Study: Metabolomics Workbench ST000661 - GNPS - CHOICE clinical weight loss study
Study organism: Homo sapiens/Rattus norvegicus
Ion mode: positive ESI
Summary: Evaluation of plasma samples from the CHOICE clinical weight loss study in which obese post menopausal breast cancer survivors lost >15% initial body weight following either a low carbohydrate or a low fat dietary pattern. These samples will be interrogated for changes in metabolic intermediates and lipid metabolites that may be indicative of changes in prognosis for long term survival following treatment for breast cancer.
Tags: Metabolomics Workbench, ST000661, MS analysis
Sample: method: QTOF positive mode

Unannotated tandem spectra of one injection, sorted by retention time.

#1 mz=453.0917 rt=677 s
217.0188 (342), 259.0646 (999)

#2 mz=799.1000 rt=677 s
217.0179 (553), 411.0464 (999), 587.0540 (92), 605.0742 (316), 799.0980 (128)

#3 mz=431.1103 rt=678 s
116.9683 (179), 195.0360 (700), 237.0825 (999), 431.1102 (67)

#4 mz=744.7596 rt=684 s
57.0780 (80), 97.1011 (63), 184.0719 (471), 279.2350 (85), 298.2785 (88), 447.4911 (536), 603.5359 (157), 603.5609 (63), 727.7413 (798), 744.7660 (999)

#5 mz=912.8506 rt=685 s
149.1323 (19), 613.5715 (130), 630.5932 (46), 823.6450 (21), 824.6607 (44), 827.7135 (32), 833.5236 (41), 865.5781 (29), 894.7136 (58), 912.8502 (999)

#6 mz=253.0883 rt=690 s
59.0641 (396), 116.9685 (769), 134.9787 (60), 195.0359 (999), 253.0893 (91)

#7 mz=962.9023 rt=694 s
549.4853 (20), 577.5174 (159), 605.5471 (18), 661.6170 (22), 663.6277 (178), 689.6440 (222), 691.6581 (27), 927.7897 (30), 945.8066 (22), 962.9087 (999)

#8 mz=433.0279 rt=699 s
217.0188 (113), 239.0001 (999), 433.0270 (289)

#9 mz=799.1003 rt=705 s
217.0177 (560), 411.0469 (999), 587.0595 (70), 605.0746 (328), 799.1024 (143)

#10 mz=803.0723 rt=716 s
217.0172 (42), 393.0353 (999), 609.0452 (383), 803.0718 (381)

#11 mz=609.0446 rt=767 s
217.0180 (153), 393.0367 (999), 609.0475 (161)

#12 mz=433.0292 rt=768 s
217.0177 (101), 238.9996 (999), 433.0275 (316)
